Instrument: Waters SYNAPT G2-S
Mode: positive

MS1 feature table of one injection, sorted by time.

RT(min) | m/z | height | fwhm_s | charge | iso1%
10.19 | 383.313 | 5.4e2 | 23 | - | -
10.19 | 786.825 | 4.7e2 | 79 | - | -
10.19 | 610.189 | 4.4e2 | 35 | - | -
10.19 | 251.125 | 3.6e2 | 93 | - | -
10.19 | 126.091 | 3.3e2 | 40 | - | -
10.19 | 206.130 | 3.1e2 | 48 | - | -
10.19 | 165.139 | 2.9e2 | 77 | - | -
10.19 | 292.072 | 2.5e2 | 56 | - | -
10.19 | 174.092 | 2.1e2 | 35 | - | -
10.19 | 257.101 | 1.9e2 | 28 | - | -
10.27 | 375.214 | 1.3e3 | 181 | - | -
10.27 | 427.339 | 5.1e2 | 33 | - | -
10.27 | 149.083 | 4.8e2 | 96 | - | -
10.27 | 201.111 | 4.2e2 | 247 | - | -
10.27 | 274.873 | 3.5e2 | 20 | - | -
10.27 | 232.170 | 3.2e2 | 64 | - | -
10.27 | 339.286 | 3.0e2 | 25 | - | -
10.27 | 329.194 | 2.9e2 | 103 | - | -
10.27 | 165.049 | 2.8e2 | 28 | - | -
10.27 | 329.209 | 2.6e2 | 48 | - | -
10.27 | 152.107 | 2.5e2 | 33 | - | -
10.27 | 221.139 | 2.5e2 | 59 | - | -
10.27 | 136.075 | 2.2e2 | 36 | - | -
10.27 | 263.162 | 2.1e2 | 23 | - | -
10.33 | 352.897 | 6.7e2 | 81 | - | -
10.33 | 367.152 | 5.6e2 | 20 | - | -
10.33 | 287.146 | 4.7e2 | 71 | - | -
10.33 | 153.103 | 4.6e2 | 76 | - | -
10.33 | 179.118 | 4.3e2 | 81 | - | -
10.33 | 192.113 | 3.4e2 | 120 | - | -
10.33 | 190.913 | 3.2e2 | 151 | - | -
10.33 | 207.127 | 3.2e2 | 28 | - | -
10.41 | 150.103 | 8.8e2 | 236 | - | -
10.41 | 498.900 | 8.2e2 | 48 | - | -
10.41 | 650.847 | 6.3e2 | 59 | - | -
10.41 | 410.850 | 3.1e2 | 16 | - | -
10.41 | 401.143 | 2.8e2 | 20 | - | -
10.41 | 279.156 | 2.7e2 | 33 | - | -
10.41 | 133.087 | 2.5e2 | 48 | - | -
10.41 | 359.202 | 2.4e2 | 33 | - | -
10.41 | 314.343 | 2.3e2 | 49 | - | -
10.41 | 656.795 | 2.0e2 | 24 | - | -
10.41 | 456.837 | 1.8e2 | 48 | - | -
10.46 | 524.359 | 1.8e3 | 12 | - | -
10.46 | 180.102 | 6.3e2 | 33 | - | -
10.46 | 178.097 | 3.7e2 | 84 | - | -
10.46 | 770.849 | 3.0e2 | 52 | - | -
10.46 | 126.067 | 2.9e2 | 33 | - | -
10.46 | 221.075 | 2.9e2 | 31 | - | -
10.46 | 249.148 | 2.6e2 | 31 | - | -
10.46 | 231.147 | 2.5e2 | 43 | - | -
10.52 | 430.913 | 1.8e3 | 174 | 1 | 12
10.52 | 218.109 | 8.3e2 | 255 | - | -
10.52 | 204.125 | 5.4e2 | 36 | - | -
10.52 | 150.128 | 5.1e2 | 100 | - | -
10.52 | 818.770 | 3.8e2 | 41 | - | -
10.52 | 111.067 | 3.0e2 | 63 | - | -
10.52 | 217.131 | 2.4e2 | 36 | - | -
10.52 | 259.915 | 2.3e2 | 44 | - | -
10.52 | 235.130 | 2.1e2 | 59 | - | -
10.60 | 429.240 | 1.8e3 | 24 | 1 | 23
10.60 | 109.077 | 9.3e2 | 252 | - | -
10.60 | 271.188 | 7.2e2 | 255 | - | -
10.60 | 301.144 | 3.8e2 | 51 | - | -
10.60 | 634.867 | 3.5e2 | 28 | - | -
10.60 | 184.112 | 3.2e2 | 36 | - | -
10.60 | 817.664 | 2.0e2 | 56 | - | -
10.60 | 250.871 | 2.0e2 | 23 | - | -
10.66 | 190.108 | 3.9e2 | 59 | - | -
10.66 | 167.118 | 3.8e2 | 203 | - | -
10.66 | 362.151 | 3.0e2 | 23 | - | -
10.66 | 207.097 | 2.9e2 | 52 | - | -
10.66 | 193.109 | 2.8e2 | 44 | - | -
10.66 | 171.063 | 2.6e2 | 115 | - | -
10.66 | 284.331 | 2.5e2 | 21 | - | -
10.66 | 177.102 | 2.1e2 | 36 | - | -
10.66 | 279.191 | 1.8e2 | 43 | - | -
10.74 | 553.380 | 1.2e3 | 16 | - | -
10.74 | 125.091 | 9.3e2 | 99 | - | -
10.74 | 271.152 | 9.2e2 | 127 | - | -
10.74 | 402.358 | 6.0e2 | 52 | - | -
10.74 | 151.123 | 5.0e2 | 112 | - | -
10.74 | 166.134 | 3.9e2 | 95 | - | -
10.74 | 280.097 | 3.2e2 | 28 | - | -
10.74 | 297.244 | 3.2e2 | 31 | - | -
10.74 | 520.821 | 2.9e2 | 44 | - | -
10.74 | 333.334 | 2.7e2 | 152 | - | -
10.74 | 110.060 | 2.7e2 | 44 | - | -
10.74 | 156.081 | 2.0e2 | 23 | - | -
10.74 | 391.157 | 1.9e2 | 36 | - | -
10.74 | 233.141 | 1.6e2 | 28 | - | -
10.79 | 357.147 | 1.0e3 | 31 | 1 | 22
10.79 | 231.120 | 5.5e2 | 76 | - | -
10.79 | 420.888 | 4.8e2 | 72 | - | -
10.79 | 229.069 | 4.0e2 | 140 | - | -
10.79 | 303.104 | 3.6e2 | 39 | - | -
10.79 | 838.837 | 3.2e2 | 79 | - | -
10.79 | 127.088 | 3.1e2 | 115 | - | -
10.79 | 150.092 | 2.6e2 | 144 | - | -
10.79 | 124.923 | 2.5e2 | 28 | - | -
10.79 | 692.833 | 2.1e2 | 23 | - | -
10.87 | 301.140 | 7.3e2 | 24 | - | -
10.87 | 139.098 | 6.6e2 | 132 | - | -
10.87 | 150.977 | 4.8e2 | 92 | - | -
10.87 | 138.067 | 3.1e2 | 36 | - | -
10.87 | 428.373 | 2.8e2 | 100 | - | -
10.87 | 614.811 | 2.8e2 | 72 | - | -
10.87 | 425.134 | 2.2e2 | 23 | - | -
10.93 | 185.115 | 7.2e2 | 33 | - | -
10.93 | 289.126 | 6.3e2 | 156 | - | -
10.93 | 702.861 | 5.2e2 | 104 | - | -
10.93 | 373.120 | 4.3e2 | 41 | - | -
10.93 | 140.082 | 2.6e2 | 64 | - | -
10.93 | 113.072 | 2.5e2 | 48 | - | -
10.93 | 338.108 | 2.3e2 | 41 | - | -
10.93 | 200.183 | 2.3e2 | 64 | - | -
10.93 | 192.137 | 2.1e2 | 28 | - | -
10.99 | 233.078 | 8.0e2 | 235 | - | -
10.99 | 139.087 | 6.3e2 | 182 | - | -
10.99 | 355.153 | 6.0e2 | 16 | - | -
10.99 | 216.125 | 4.2e2 | 56 | - | -
10.99 | 221.164 | 3.9e2 | 127 | - | -
10.99 | 572.833 | 3.6e2 | 111 | - | -
10.99 | 157.084 | 3.1e2 | 76 | - | -
10.99 | 126.078 | 2.7e2 | 131 | - | -
10.99 | 705.506 | 2.6e2 | 44 | - | -
10.99 | 121.077 | 1.8e2 | 33 | - | -
10.99 | 255.059 | 1.7e2 | 24 | - | -
11.07 | 164.119 | 7.0e2 | 107 | - | -
11.07 | 165.102 | 4.5e2 | 107 | - | -
11.07 | 787.582 | 3.9e2 | 31 | - | -
11.07 | 133.077 | 3.5e2 | 23 | - | -
11.07 | 155.155 | 3.4e2 | 143 | - | -
11.07 | 478.837 | 3.3e2 | 100 | - | -
11.07 | 283.225 | 3.2e2 | 187 | - | -
11.07 | 380.898 | 3.1e2 | 59 | - | -
11.07 | 377.213 | 2.7e2 | 41 | - | -
11.07 | 202.135 | 2.4e2 | 48 | - | -
11.12 | 313.164 | 3.7e2 | 96 | - | -
11.12 | 277.105 | 3.6e2 | 87 | - | -
11.12 | 329.229 | 3.2e2 | 52 | - | -
11.12 | 155.119 | 3.1e2 | 52 | - | -
11.12 | 371.126 | 2.5e2 | 20 | - | -
11.12 | 329.157 | 2.4e2 | 132 | - | -
11.12 | 724.780 | 2.2e2 | 105 | - | -
11.12 | 229.156 | 2.1e2 | 23 | - | -
11.12 | 171.120 | 2.1e2 | 44 | - | -
11.12 | 199.098 | 1.8e2 | 44 | - | -
11.20 | 786.818 | 4.5e2 | 36 | - | -
11.20 | 199.094 | 3.9e2 | 44 | - | -
11.20 | 708.804 | 3.8e2 | 95 | - | -
11.20 | 164.107 | 3.2e2 | 131 | - | -
11.20 | 181.096 | 2.6e2 | 60 | - | -
11.20 | 153.068 | 2.4e2 | 33 | - | -
11.20 | 192.176 | 2.0e2 | 44 | - | -
11.26 | 136.113 | 8.0e2 | 230 | - | -
11.26 | 177.115 | 6.1e2 | 72 | - | -
11.26 | 421.146 | 3.5e2 | 152 | - | -
11.26 | 249.048 | 2.3e2 | 52 | - | -
11.26 | 231.085 | 2.0e2 | 28 | - | -
11.34 | 201.113 | 5.6e2 | 36 | - | -
11.34 | 734.812 | 4.2e2 | 51 | - | -
11.34 | 260.898 | 3.6e2 | 108 | - | -
11.34 | 802.799 | 3.5e2 | 156 | - | -
11.34 | 244.924 | 3.4e2 | 75 | - | -
11.34 | 279.156 | 3.2e2 | 31 | - | -
11.34 | 258.142 | 2.8e2 | 48 | - | -
11.34 | 471.287 | 2.4e2 | 20 | - | -
11.34 | 251.126 | 2.4e2 | 87 | - | -
11.39 | 361.147 | 1.1e3 | 235 | - | -
11.39 | 130.065 | 4.8e2 | 67 | - | -
11.39 | 114.092 | 3.3e2 | 252 | - | -
11.39 | 141.102 | 3.0e2 | 115 | - | -
11.39 | 352.105 | 2.9e2 | 28 | - | -
11.39 | 818.765 | 2.9e2 | 80 | - | -
11.39 | 353.208 | 2.9e2 | 20 | - | -
11.39 | 770.850 | 2.8e2 | 72 | - | -
11.39 | 262.182 | 2.8e2 | 20 | - | -
11.39 | 614.813 | 2.6e2 | 24 | - | -
11.39 | 120.082 | 2.3e2 | 154 | - | -
11.39 | 191.106 | 2.0e2 | 39 | - | -
11.45 | 705.129 | 1.5e3 | 15 | 1 | 48
11.45 | 152.119 | 7.0e2 | 123 | - | -
11.45 | 305.157 | 4.3e2 | 115 | - | -
11.45 | 166.122 | 3.9e2 | 80 | - | -
11.45 | 179.118 | 3.3e2 | 119 | - | -
11.45 | 167.093 | 2.8e2 | 72 | - | -
11.45 | 299.184 | 2.5e2 | 36 | - | -
11.45 | 163.087 | 2.4e2 | 28 | - | -
11.45 | 208.144 | 2.4e2 | 52 | - | -
11.45 | 360.362 | 2.3e2 | 52 | - | -
11.45 | 141.067 | 1.7e2 | 28 | - | -
11.53 | 301.162 | 8.7e2 | 247 | - | -
11.53 | 333.094 | 6.4e2 | 216 | - | -
11.53 | 216.128 | 6.4e2 | 79 | - | -
11.53 | 781.150 | 4.9e2 | 24 | - | -
11.53 | 384.845 | 3.8e2 | 100 | - | -
11.53 | 250.870 | 2.9e2 | 23 | - | -
11.59 | 637.966 | 9.8e2 | 13 | - | -
11.59 | 758.223 | 9.6e2 | 31 | 1 | 56
11.59 | 149.083 | 5.7e2 | 48 | - | -
11.59 | 779.155 | 4.3e2 | 33 | - | -
11.59 | 802.791 | 4.1e2 | 72 | - | -
11.59 | 692.831 | 3.6e2 | 24 | - | -
11.59 | 259.915 | 2.6e2 | 44 | - | -
11.59 | 139.916 | 2.4e2 | 36 | - | -
11.59 | 400.216 | 2.2e2 | 39 | - | -
11.59 | 200.238 | 1.8e2 | 33 | - | -
11.66 | 631.112 | 1.8e3 | 21 | - | -
11.66 | 175.132 | 7.9e2 | 100 | - | -
11.66 | 598.839 | 6.0e2 | 31 | - | -
11.66 | 759.217 | 5.0e2 | 39 | - | -
11.66 | 148.112 | 4.6e2 | 51 | - | -
11.66 | 137.072 | 4.4e2 | 36 | - | -
11.66 | 194.130 | 4.3e2 | 64 | - | -
11.66 | 666.822 | 4.2e2 | 171 | - | -
11.66 | 181.113 | 2.9e2 | 39 | - | -
11.66 | 164.083 | 2.8e2 | 123 | - | -
11.66 | 165.139 | 2.5e2 | 60 | - | -
11.66 | 110.061 | 2.4e2 | 35 | - | -
11.66 | 444.245 | 2.2e2 | 92 | - | -
11.66 | 282.279 | 2.0e2 | 28 | - | -
11.72 | 176.119 | 6.1e2 | 200 | - | -
11.72 | 530.849 | 5.5e2 | 31 | - | -
11.72 | 779.144 | 4.8e2 | 35 | 1 | 73
11.72 | 175.125 | 3.3e2 | 60 | - | -
11.72 | 182.129 | 2.8e2 | 84 | - | -
11.72 | 369.298 | 2.8e2 | 79 | - | -
11.72 | 259.094 | 2.6e2 | 23 | - | -
11.72 | 642.820 | 2.5e2 | 87 | - | -
11.72 | 429.320 | 2.2e2 | 23 | - | -
11.80 | 377.120 | 4.7e2 | 131 | - | -
11.80 | 166.109 | 4.6e2 | 75 | - | -
11.80 | 485.303 | 4.4e2 | 28 | - | -
11.80 | 118.066 | 4.2e2 | 64 | - | -
11.80 | 138.092 | 4.0e2 | 135 | - | -
11.80 | 734.806 | 3.8e2 | 64 | - | -
11.80 | 656.796 | 3.6e2 | 77 | - | -
11.80 | 356.190 | 3.5e2 | 123 | - | -
11.80 | 274.174 | 2.7e2 | 64 | - | -
11.80 | 235.130 | 2.6e2 | 56 | - | -
11.80 | 760.818 | 2.6e2 | 31 | - | -
11.86 | 122.097 | 1.4e3 | 235 | - | -
11.86 | 158.097 | 1.1e3 | 243 | 1 | 18
11.86 | 111.092 | 8.8e2 | 232 | - | -
11.86 | 174.082 | 6.4e2 | 111 | - | -
11.86 | 274.170 | 5.9e2 | 223 | - | -
11.86 | 127.087 | 3.8e2 | 92 | - | -
11.86 | 239.089 | 3.5e2 | 23 | - | -
11.86 | 152.108 | 3.3e2 | 79 | - | -
11.86 | 551.632 | 3.1e2 | 23 | - | -
11.86 | 624.846 | 3.1e2 | 77 | - | -
11.86 | 250.866 | 2.9e2 | 52 | - | -
11.86 | 376.218 | 2.3e2 | 28 | - | -
11.91 | 331.209 | 9.2e2 | 100 | - | -
11.91 | 666.985 | 6.6e2 | 20 | 2 | 87
11.91 | 184.889 | 5.1e2 | 51 | - | -
11.91 | 181.109 | 4.2e2 | 247 | - | -
11.91 | 326.887 | 3.8e2 | 88 | - | -
11.91 | 350.256 | 3.6e2 | 88 | - | -
11.91 | 187.097 | 3.4e2 | 60 | - | -
11.91 | 175.086 | 2.4e2 | 31 | - | -
11.91 | 758.216 | 2.2e2 | 31 | - | -
11.99 | 138.103 | 1.0e3 | 240 | - | -
11.99 | 467.202 | 7.3e2 | 21 | 1 | 38
11.99 | 175.135 | 6.5e2 | 31 | - | -
11.99 | 149.108 | 6.1e2 | 39 | - | -
11.99 | 193.133 | 4.3e2 | 244 | - | -
11.99 | 845.700 | 3.0e2 | 33 | - | -
11.99 | 178.098 | 2.4e2 | 92 | - | -
11.99 | 222.152 | 2.0e2 | 44 | - | -
11.99 | 531.864 | 1.7e2 | 20 | - | -
12.05 | 125.108 | 1.5e3 | 223 | - | -
12.05 | 483.180 | 6.4e2 | 16 | - | -
12.05 | 415.153 | 2.8e2 | 28 | - | -
12.05 | 220.144 | 2.5e2 | 75 | - | -
12.05 | 218.140 | 2.0e2 | 52 | - | -
12.13 | 135.092 | 5.1e2 | 43 | - | -
12.13 | 259.153 | 3.8e2 | 128 | - | -
12.13 | 231.084 | 3.0e2 | 20 | - | -
12.13 | 343.173 | 2.7e2 | 76 | - | -
12.13 | 243.943 | 2.5e2 | 52 | - | -
12.13 | 352.102 | 2.5e2 | 31 | - | -
12.13 | 792.764 | 2.1e2 | 72 | - | -
12.13 | 284.331 | 1.6e2 | 33 | - | -
12.19 | 179.064 | 1.3e3 | 248 | - | -
12.19 | 201.074 | 1.2e3 | 107 | - | -
12.19 | 243.121 | 1.0e3 | 146 | - | -
12.19 | 379.912 | 2.9e2 | 41 | - | -
12.19 | 271.167 | 2.9e2 | 31 | - | -
12.19 | 520.820 | 2.9e2 | 79 | - | -
12.19 | 178.159 | 2.8e2 | 100 | - | -
12.19 | 126.086 | 2.8e2 | 75 | - | -
12.19 | 121.077 | 2.7e2 | 88 | - | -
12.19 | 153.067 | 2.2e2 | 28 | - | -
12.19 | 494.816 | 1.7e2 | 31 | - | -
12.26 | 245.100 | 1.2e3 | 204 | - | -
12.26 | 166.098 | 9.2e2 | 120 | - | -
12.26 | 215.090 | 7.9e2 | 87 | - | -
12.26 | 355.287 | 5.5e2 | 49 | - | -
12.26 | 229.105 | 4.0e2 | 100 | - | -
12.26 | 846.698 | 3.1e2 | 33 | - | -
12.26 | 556.859 | 2.9e2 | 56 | - | -
12.26 | 156.081 | 2.6e2 | 67 | - | -
12.26 | 149.024 | 2.2e2 | 52 | - | -
12.32 | 335.124 | 8.0e2 | 36 | - | -
12.32 | 168.114 | 6.4e2 | 64 | - | -
12.32 | 696.008 | 6.0e2 | 20 | - | -
12.32 | 191.130 | 4.5e2 | 248 | - | -
12.32 | 178.134 | 4.0e2 | 79 | - | -
12.32 | 514.878 | 3.2e2 | 23 | - | -
12.32 | 175.098 | 2.9e2 | 92 | - | -
12.32 | 100.077 | 2.8e2 | 162 | - | -
12.32 | 166.134 | 2.6e2 | 52 | - | -
12.32 | 329.229 | 2.1e2 | 33 | - | -
12.32 | 180.080 | 2.0e2 | 28 | - | -
12.32 | 231.099 | 1.9e2 | 39 | - | -
12.32 | 161.019 | 1.6e2 | 31 | - | -
12.38 | 154.098 | 6.2e2 | 23 | - | -
12.38 | 126.092 | 3.4e2 | 95 | - | -
12.38 | 189.052 | 3.3e2 | 71 | - | -
12.38 | 149.071 | 2.8e2 | 116 | - | -
12.38 | 349.184 | 2.7e2 | 75 | - | -
12.38 | 231.136 | 2.3e2 | 23 | - | -
12.38 | 113.071 | 2.0e2 | 31 | - | -
12.46 | 354.285 | 1.1e3 | 103 | - | -
12.46 | 137.108 | 1.1e3 | 52 | - | -
12.46 | 136.088 | 7.4e2 | 79 | - | -
12.46 | 247.168 | 6.7e2 | 52 | - | -
12.46 | 248.870 | 6.1e2 | 100 | - | -
12.46 | 304.299 | 4.7e2 | 69 | - | -
12.46 | 400.220 | 3.6e2 | 24 | - | -
12.46 | 151.087 | 3.4e2 | 84 | - | -
12.46 | 347.131 | 3.1e2 | 67 | - | -
12.46 | 289.068 | 3.0e2 | 131 | - | -
12.46 | 179.129 | 2.7e2 | 43 | - | -
12.46 | 271.115 | 2.3e2 | 48 | - | -
12.46 | 389.250 | 2.1e2 | 64 | - | -
12.46 | 210.112 | 1.6e2 | 44 | - | -
12.51 | 371.163 | 1.1e3 | 35 | - | -
12.51 | 315.178 | 8.3e2 | 247 | - | -
12.51 | 387.136 | 6.1e2 | 36 | - | -
12.51 | 180.113 | 5.2e2 | 67 | - | -
12.51 | 259.116 | 5.0e2 | 107 | - | -
12.51 | 303.103 | 3.3e2 | 36 | - | -
12.51 | 258.139 | 3.0e2 | 56 | - | -
12.51 | 181.096 | 3.0e2 | 59 | - | -
12.51 | 207.098 | 2.3e2 | 39 | - | -
12.51 | 551.633 | 1.4e2 | 36 | - | -
12.59 | 123.092 | 1.6e3 | 235 | - | -
12.59 | 162.103 | 1.0e3 | 239 | - | -
12.59 | 285.203 | 4.6e2 | 131 | - | -
12.59 | 167.080 | 4.2e2 | 56 | - | -
12.59 | 172.153 | 3.6e2 | 23 | - | -
12.59 | 293.174 | 2.9e2 | 31 | - | -
12.59 | 174.091 | 2.5e2 | 28 | - | -
12.59 | 284.331 | 2.5e2 | 33 | - | -
12.59 | 421.237 | 2.3e2 | 48 | - | -
12.59 | 239.150 | 2.3e2 | 41 | - | -
12.59 | 734.815 | 2.1e2 | 33 | - | -
12.59 | 162.128 | 1.9e2 | 44 | - | -
12.59 | 232.143 | 1.7e2 | 24 | - | -
12.59 | 371.106 | 1.6e2 | 28 | - | -
12.59 | 531.862 | 1.5e2 | 23 | - | -
12.65 | 341.267 | 7.0e2 | 56 | - | -
12.65 | 355.131 | 5.0e2 | 23 | - | -
12.65 | 459.178 | 4.4e2 | 20 | - | -
12.65 | 192.140 | 4.1e2 | 36 | - | -
12.65 | 139.124 | 3.6e2 | 131 | - | -
12.65 | 232.170 | 3.5e2 | 111 | - | -
12.65 | 190.109 | 3.5e2 | 95 | - | -
12.65 | 164.108 | 3.0e2 | 43 | - | -
12.65 | 354.895 | 2.9e2 | 64 | - | -
12.65 | 291.159 | 2.8e2 | 48 | - | -
12.65 | 180.102 | 2.7e2 | 64 | - | -
12.65 | 126.111 | 1.8e2 | 39 | - | -
12.65 | 160.086 | 1.4e2 | 33 | - | -
12.73 | 339.158 | 8.6e2 | 15 | - | -
12.73 | 108.081 | 4.6e2 | 119 | - | -
12.73 | 246.208 | 3.7e2 | 33 | - | -
12.73 | 368.427 | 2.9e2 | 20 | - | -
12.73 | 388.395 | 2.7e2 | 28 | - | -
12.73 | 130.160 | 2.6e2 | 44 | - | -
12.73 | 175.123 | 2.0e2 | 24 | - | -
12.73 | 286.309 | 1.8e2 | 28 | - | -
12.79 | 313.233 | 2.6e2 | 20 | - | -
12.79 | 845.692 | 2.5e2 | 23 | - | -
12.79 | 186.103 | 2.2e2 | 28 | - | -
12.79 | 128.083 | 2.1e2 | 33 | - | -
12.79 | 177.140 | 1.9e2 | 36 | - | -
12.84 | 161.107 | 4.4e2 | 36 | - | -
12.84 | 582.866 | 4.1e2 | 56 | - | -
12.84 | 245.134 | 3.7e2 | 31 | - | -
12.84 | 761.569 | 3.3e2 | 31 | - | -
12.84 | 285.291 | 3.1e2 | 56 | - | -
12.84 | 164.144 | 3.0e2 | 39 | - | -
12.84 | 191.031 | 2.6e2 | 23 | - | -
12.84 | 155.118 | 2.3e2 | 39 | - | -
12.84 | 262.181 | 2.2e2 | 56 | - | -
12.84 | 329.191 | 2.2e2 | 67 | - | -
